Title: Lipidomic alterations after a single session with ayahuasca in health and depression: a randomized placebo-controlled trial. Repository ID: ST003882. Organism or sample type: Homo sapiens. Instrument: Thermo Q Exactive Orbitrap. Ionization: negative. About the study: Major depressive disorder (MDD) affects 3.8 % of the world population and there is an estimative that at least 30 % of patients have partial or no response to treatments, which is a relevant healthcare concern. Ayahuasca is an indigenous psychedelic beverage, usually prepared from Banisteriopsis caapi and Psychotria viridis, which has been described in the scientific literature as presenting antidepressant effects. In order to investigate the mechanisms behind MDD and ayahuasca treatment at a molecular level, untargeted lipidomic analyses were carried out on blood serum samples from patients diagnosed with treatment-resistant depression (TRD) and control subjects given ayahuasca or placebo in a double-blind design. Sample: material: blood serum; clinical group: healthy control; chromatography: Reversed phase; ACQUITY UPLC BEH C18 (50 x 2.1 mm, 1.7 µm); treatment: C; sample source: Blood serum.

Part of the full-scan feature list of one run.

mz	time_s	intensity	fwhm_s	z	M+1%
208.8535	45	8.8e4	5	-	-
315.1811	45	8.6e4	28	-	-
182.0458	45	8.5e4	9	-	-
313.1296	45	7.9e4	4	-	-
143.0350	45	7.0e4	7	-	-
383.1536	46	4.6e5	4	-	-
191.0198	46	4.6e5	4	-	-
216.9093	46	4.5e5	4	-	-
199.0070	46	3.4e5	4	-	-
174.0408	46	2.5e5	3	-	-
318.8318	46	2.5e5	4	-	-
243.0874	46	2.1e5	4	-	-
214.8745	46	2.1e5	4	-	-
230.0169	46	2.1e5	4	-	-
153.0193	46	2.0e5	4	-	-
115.0037	46	2.0e5	4	-	-
281.9735	46	2.0e5	7	-	-
260.8732	46	1.8e5	4	-	-
188.0022	46	1.7e5	4	-	-
385.1690	46	1.7e5	4	-	-
194.9274	46	1.6e5	3	-	-
183.0160	46	1.4e5	5	-	-
146.8668	46	1.3e5	4	-	-
218.9970	46	1.2e5	3	-	-
253.1444	46	1.2e5	8	-	-
175.0248	46	1.2e5	3	-	-
152.9863	46	1.2e5	3	-	-
177.0405	46	1.1e5	4	-	-
376.7903	46	1.1e5	4	-	-
412.7289	46	1.1e5	4	-	-
436.7461	46	1.0e5	3	-	-
160.8421	46	9.7e4	4	-	-
285.2073	46	9.1e4	8	-	-
443.2427	46	7.5e4	3	-	-
375.1660	46	7.2e4	27	-	-
189.0405	46	4.6e5	4	-	-
150.8866	46	4.3e5	4	-	-
201.1133	46	4.2e5	5	-	-
245.1030	46	4.0e5	4	-	-
294.8149	46	3.9e5	5	-	-
136.8916	46	3.5e5	5	-	-
355.0351	46	3.5e5	4	-	-
425.0533	46	3.1e5	6	1	33
165.0193	46	3.0e5	6	-	-
292.8182	46	2.6e5	5	-	-
212.8774	46	2.5e5	4	-	-
437.1454	46	2.4e5	4	-	-
231.0872	46	2.4e5	6	-	-
171.8316	46	2.3e5	5	-	-
352.7734	46	2.3e5	4	-	-
131.0350	46	2.2e5	6	-	-
161.0455	46	2.2e5	7	-	-
243.1601	46	2.1e5	4	-	-
124.0153	46	2.1e5	3	-	-
310.8385	46	2.0e5	3	-	-
385.1504	46	1.8e5	4	-	-
175.0611	46	1.8e5	5	-	-
203.0563	46	1.7e5	5	-	-
163.0876	46	1.7e5	3	-	-
273.0981	46	1.6e5	6	-	-
191.0561	46	1.6e5	5	-	-
144.8697	46	1.6e5	3	-	-
229.1081	46	1.6e5	6	-	-
290.0885	46	1.5e5	3	-	-
217.0173	46	1.5e5	4	-	-
259.1187	46	1.5e5	6	-	-
107.0501	46	1.4e5	4	-	-
219.0873	46	1.4e5	4	-	-
199.0613	46	1.3e5	3	-	-
245.0666	46	1.3e5	5	-	-
229.1444	46	1.3e5	9	-	-
168.9142	46	1.3e5	4	-	-
255.1604	46	1.3e5	5	-	-
259.0825	46	1.3e5	3	-	-
329.1523	46	1.3e5	4	-	-
229.0714	46	1.2e5	6	-	-
157.0505	46	1.2e5	7	-	-
231.0508	46	1.2e5	3	-	-
201.0405	46	1.1e5	6	-	-
562.9968	46	1.1e5	5	-	-
199.0111	46	1.1e5	4	-	-
219.0512	46	1.1e5	3	-	-
434.7490	46	1.1e5	3	-	-
163.0248	46	1.1e5	3	-	-
272.7952	46	1.1e5	4	-	-
185.0442	46	1.1e5	8	-	-
233.1029	46	9.8e4	6	-	-
552.6636	46	9.3e4	4	-	-
494.7045	46	9.1e4	3	-	-
247.1185	46	9.0e4	5	-	-
231.1235	46	8.9e4	6	-	-
331.1763	46	8.2e4	18	-	-
246.9051	46	8.1e4	3	-	-
285.1346	46	7.7e4	11	-	-
341.1604	46	7.2e4	4	-	-
192.9585	47	4.6e5	6	-	-
236.8563	47	4.5e5	5	-	-
167.8367	47	4.5e5	5	-	-
169.8340	47	4.4e5	5	-	-
220.9414	47	4.1e5	4	-	-
270.7980	47	3.6e5	5	-	-
266.8039	47	3.2e5	5	-	-
149.0454	47	3.2e5	3	-	-
176.9007	47	3.0e5	6	-	-
136.8632	47	2.9e5	6	-	-
369.1743	47	2.6e5	4	-	-
147.0299	47	2.6e5	6	-	-
257.1759	47	2.6e5	4	-	-
141.0110	47	2.6e5	7	-	-
413.2002	47	2.4e5	4	-	-
326.7594	47	2.1e5	4	-	-
210.8423	47	2.1e5	4	-	-
445.2083	47	2.1e5	4	-	-
222.9385	47	2.0e5	4	-	-
171.0664	47	2.0e5	5	-	-
201.0768	47	2.0e5	6	-	-
351.1215	47	1.9e5	4	-	-
350.7763	47	1.9e5	4	-	-
410.7321	47	1.7e5	4	-	-
135.8947	47	1.5e5	4	-	-
328.7566	47	1.5e5	4	-	-
273.1346	47	1.4e5	9	-	-
193.0353	47	1.4e5	4	-	-
203.0926	47	1.3e5	8	-	-
289.1294	47	1.3e5	6	-	-
224.9796	47	1.3e5	4	-	-
189.0767	47	1.3e5	4	-	-
204.9941	47	1.2e5	4	-	-
159.0298	47	1.2e5	5	-	-
217.0717	47	1.2e5	9	-	-
470.6879	47	1.2e5	4	-	-
257.1396	47	1.0e5	18	-	-
264.8911	47	9.7e4	5	-	-
301.1294	47	9.7e4	8	-	-
354.7705	47	9.0e4	3	-	-
324.7624	47	8.7e4	4	-	-
345.1554	47	8.6e4	28	-	-
213.1132	47	8.6e4	18	-	-
170.9112	47	8.6e4	4	-	-
261.1344	47	8.5e4	16	-	-
371.1704	47	8.3e4	31	-	-
256.9195	48	3.8e5	6	-	-
178.9632	48	3.4e5	8	-	-
267.1238	48	3.3e5	4	-	-
185.0819	48	2.8e5	11	-	-
315.1451	48	2.7e5	5	-	-
181.0506	48	2.0e5	4	-	-
227.0925	48	1.8e5	5	-	-
258.9163	48	1.6e5	6	-	-
230.9165	48	1.5e5	7	-	-
178.8976	48	1.4e5	4	-	-
127.0764	48	9.0e4	18	-	-
347.1710	48	8.6e4	6	-	-
290.9059	49	4.6e5	3	-	-
198.9755	49	1.7e5	7	-	-
290.8834	49	1.5e5	3	-	-
236.9532	49	1.3e5	6	-	-
395.1892	49	1.2e5	3	-	-
137.0357	49	1.1e5	5	-	-
372.8864	49	1.0e5	4	-	-
197.1183	49	7.0e4	6	-	-
330.9557	49	3.1e5	4	-	-
282.9480	49	2.2e5	7	-	-
251.9986	49	1.3e5	3	-	-
350.8499	49	9.0e4	6	-	-
255.1028	50	3.1e5	4	-	-
141.0608	50	2.1e5	8	-	-
213.0129	50	2.0e5	3	-	-
117.0558	50	1.8e5	8	-	-
131.0713	50	1.6e5	8	-	-
149.0607	50	1.3e5	9	-	-
318.0366	50	1.2e5	37	-	-
103.0401	51	1.7e5	8	-	-
163.0764	51	1.2e5	7	-	-
467.3123	51	8.9e4	10	-	-
141.0111	52	4.1e5	10	-	-
311.1403	52	3.4e5	6	1	21
173.1182	52	1.1e5	28	-	-
498.9300	52	7.8e4	3	-	-
250.0309	52	7.6e4	6	-	-
141.0278	52	7.2e4	7	-	-
242.1762	52	3.4e5	6	-	-
209.9690	52	3.1e5	7	-	-
140.9721	52	2.1e5	18	-	-
478.9339	52	1.9e5	26	-	-
213.0257	52	1.9e5	55	-	-
220.1467	52	1.1e5	4	-	-
309.1708	52	1.1e5	5	-	-
230.0280	52	9.9e4	6	-	-
345.0156	52	9.5e4	30	-	-
385.9706	52	8.6e4	11	-	-
183.0047	52	7.8e4	6	-	-
449.1498	52	7.8e4	3	-	-
263.0126	52	7.7e4	32	-	-
375.1786	53	3.0e5	5	-	-
236.1054	53	2.5e5	5	-	-
144.0277	53	1.7e5	6	-	-
148.9800	53	1.6e5	5	-	-
146.9721	53	1.1e5	7	-	-
141.0070	53	8.6e4	24	-	-
239.0956	53	7.5e4	13	-	-
327.0003	53	7.3e4	38	-	-
201.0380	54	3.5e5	4	-	-
262.9897	54	3.1e5	9	-	-
269.1314	54	3.1e5	4	-	-
221.1545	54	1.6e5	4	-	-
253.0306	54	1.3e5	9	-	-
378.1533	54	1.3e5	3	-	-
229.1556	54	1.1e5	5	-	-
335.0336	54	1.1e5	7	-	-
195.1390	54	1.1e5	7	-	-
165.0920	54	1.0e5	6	-	-
187.1339	54	9.8e4	27	-	-
311.2228	54	9.6e4	14	-	-
329.2332	54	8.0e4	7	-	-
151.0260	55	3.2e5	4	-	-
239.1290	55	3.2e5	5	-	-
243.1712	55	1.9e5	5	-	-
263.1400	55	1.5e5	6	-	-
277.1557	55	1.2e5	6	-	-
448.3069	55	1.2e5	5	-	-
247.0135	55	9.9e4	9	-	-
132.0302	55	9.5e4	6	-	-
322.9564	55	8.4e4	7	-	-
249.1494	55	7.3e4	12	-	-
474.8538	55	2.2e5	64	-	-
340.9669	55	1.4e5	7	-	-
403.1205	55	1.3e5	4	-	-
248.0798	55	7.1e4	10	-	-
306.0265	56	1.8e5	24	-	-
125.9001	56	1.3e5	16	-	-
376.1014	56	1.1e5	4	-	-
257.0520	56	8.7e4	10	-	-
199.0528	56	7.3e4	12	-	-
400.1459	57	3.9e5	4	-	-
340.1248	57	3.6e5	5	-	-
358.9454	57	2.4e5	29	-	-
316.9244	57	1.4e5	115	-	-
225.0617	57	1.3e5	5	-	-
148.9910	57	1.2e5	7	-	-
314.8733	57	1.1e5	63	-	-
482.1491	57	1.0e5	5	-	-
319.0339	57	8.9e4	27	-	-
474.9081	57	8.1e4	53	-	-
131.0350	57	2.9e5	5	-	-
243.0622	57	2.8e5	5	-	-
279.0388	57	2.7e5	4	-	-
418.9128	57	2.5e5	33	-	-
149.0454	57	2.1e5	5	-	-
321.0801	57	2.0e5	4	-	-
187.1088	57	1.3e5	5	-	-
306.0579	57	1.3e5	6	-	-
201.1245	57	8.0e4	4	-	-
261.0592	57	7.5e4	4	-	-
172.9656	57	7.4e4	6	-	-
298.9896	57	7.3e4	3	-	-
199.0379	58	4.0e5	4	-	-
221.0666	58	3.7e5	7	-	-
556.8568	58	1.6e5	24	-	-
263.0179	58	1.2e5	4	-	-
469.0290	58	1.1e5	21	-	-
209.0670	58	1.1e5	18	-	-
201.0343	58	1.1e5	4	-	-
141.0335	58	9.7e4	7	-	-
225.1123	58	8.8e4	8	-	-
281.0362	58	8.7e4	4	-	-
391.2856	58	8.3e4	4	-	-
293.0492	58	7.9e4	4	-	-
163.0612	59	2.4e5	5	-	-
206.0103	59	2.3e5	4	-	-
265.1481	59	1.8e5	7	-	-
144.1110	59	1.7e5	16	-	-
126.0031	59	1.1e5	3	-	-
125.0431	59	1.0e5	84	-	-
597.2546	59	7.8e4	4	-	-
135.0313	60	3.3e5	4	-	-
208.9850	60	2.1e5	4	-	-
181.0712	60	1.7e5	8	-	-
463.0123	60	1.1e5	26	-	-
125.0244	60	8.6e4	5	-	-
416.8839	60	7.7e4	22	-	-
433.9549	60	7.4e4	3	-	-
467.1921	60	1.7e5	4	-	-
373.0106	60	9.6e4	10	-	-
169.1234	60	9.2e4	6	-	-
418.9671	61	1.9e5	37	-	-
217.0481	61	1.9e5	5	-	-
234.9758	61	1.1e5	18	-	-
433.2084	61	9.4e4	4	-	-
407.1711	61	8.3e4	4	-	-
214.8328	61	8.0e4	24	-	-
398.9272	61	7.8e4	27	-	-
136.0166	62	2.5e5	4	-	-
291.0076	62	1.8e5	32	-	-
517.2053	62	1.5e5	4	-	-
332.8840	62	1.4e5	63	-	-
241.1809	62	9.5e4	50	-	-
300.9120	62	8.2e4	12	-	-
375.1812	63	3.3e5	4	1	25
224.0233	63	2.0e5	32	-	-
248.1040	63	1.7e5	4	-	-
262.0698	63	1.6e5	7	-	-
816.5756	63	1.3e5	44	-	-
415.8868	63	1.1e5	24	-	-
452.0723	63	7.7e4	26	-	-
297.1344	63	3.5e5	5	-	-
277.1081	63	2.8e5	5	-	-
357.1557	63	1.7e5	4	-	-
297.0080	63	1.4e5	28	-	-
144.0276	63	1.3e5	4	-	-
333.1111	63	1.3e5	4	-	-
378.0585	63	1.2e5	8	-	-
144.0453	64	1.9e5	7	-	-
514.3243	64	1.4e5	4	-	-
487.3061	64	1.1e5	4	-	-
424.1979	64	9.7e4	3	-	-
113.0609	64	8.0e4	33	-	-
415.1973	64	7.8e4	6	-	-
357.1920	64	7.2e4	12	-	-
141.0116	65	4.1e5	17	-	-
274.9718	65	3.9e5	64	-	-
463.1977	65	3.3e5	5	1	34
112.0517	65	2.8e5	4	-	-
141.0615	65	2.3e5	24	-	-
440.9491	65	1.3e5	25	-	-
500.9160	65	1.1e5	21	-	-
301.1444	65	9.6e4	4	-	-
183.1389	65	9.2e4	8	-	-
393.1716	65	8.8e4	6	-	-
227.0925	65	7.1e4	8	-	-
285.0857	66	2.7e5	7	-	-
375.8939	66	1.8e5	64	-	-
496.8900	66	1.6e5	21	-	-
421.2233	66	1.2e5	4	-	-
183.0330	66	9.1e4	24	-	-
312.1721	66	1.9e5	10	-	-
451.3067	66	9.0e4	4	-	-
165.0408	66	8.0e4	54	-	-
158.0610	67	2.1e5	6	-	-
769.3359	67	1.8e5	5	1	52
352.9489	67	1.3e5	58	-	-
534.8205	67	1.0e5	30	-	-
796.3554	68	2.6e5	6	1	44
391.2854	69	3.3e5	5	1	25
246.0747	69	2.8e5	9	-	-
491.2288	69	2.8e5	5	1	34
271.2280	69	9.6e4	34	-	-
188.0460	69	8.3e4	7	-	-
198.0747	69	3.8e5	8	-	-
147.0450	69	9.7e4	10	-	-
139.0231	69	9.3e4	64	-	-
294.0936	69	8.4e4	7	-	-
249.0491	69	8.2e4	5	-	-
226.0753	69	8.1e4	7	-	-
170.0435	70	2.0e5	7	-	-
212.0653	70	1.4e5	4	-	-
295.2279	70	1.0e5	6	-	-
237.9499	70	9.5e4	25	-	-
215.0650	70	7.9e4	6	-	-
456.1432	71	8.7e4	3	-	-
140.9733	71	1.7e5	4	-	-
161.9939	71	9.3e4	10	-	-
197.1547	71	8.9e4	5	-	-
131.0825	71	7.4e4	6	-	-
229.1444	71	7.3e4	50	-	-
227.0649	72	4.4e5	12	-	-
835.3916	72	4.0e5	6	1	58
219.1058	72	3.9e5	5	-	-
278.0006	72	2.8e5	64	-	-
196.0590	72	2.6e5	5	-	-
127.0513	72	2.1e5	7	-	-
326.1876	72	1.9e5	8	-	-
307.9930	72	1.8e5	50	-	-
811.3461	72	1.2e5	4	-	-
128.0353	72	1.1e5	12	-	-
543.2844	72	1.0e5	21	-	-
125.9001	72	1.0e5	34	-	-
293.9455	72	8.3e4	62	-	-
275.9713	72	7.7e4	44	-	-
141.0116	73	3.7e5	12	-	-
203.0202	73	2.2e5	10	-	-
205.0175	73	1.1e5	8	-	-
838.3651	73	1.1e5	5	1	69
186.0384	73	9.0e4	16	-	-
505.2442	73	7.5e4	4	-	-
156.0277	73	7.2e4	10	-	-
104.0353	74	9.3e4	12	-	-
445.1868	74	3.3e5	5	1	32
189.0129	74	1.9e5	15	-	-
140.9717	74	1.8e5	8	-	-
181.0094	74	1.2e5	39	-	-
356.9761	74	1.1e5	91	-	-
225.1132	74	7.9e4	39	-	-
477.2494	75	1.4e5	4	-	-
114.9363	75	1.1e5	17	-	-
433.9551	75	1.0e5	16	-	-
298.2468	75	8.0e4	17	-	-
695.2991	76	2.3e5	4	1	40
495.1790	76	1.0e5	7	-	-
259.1551	76	7.2e4	12	-	-
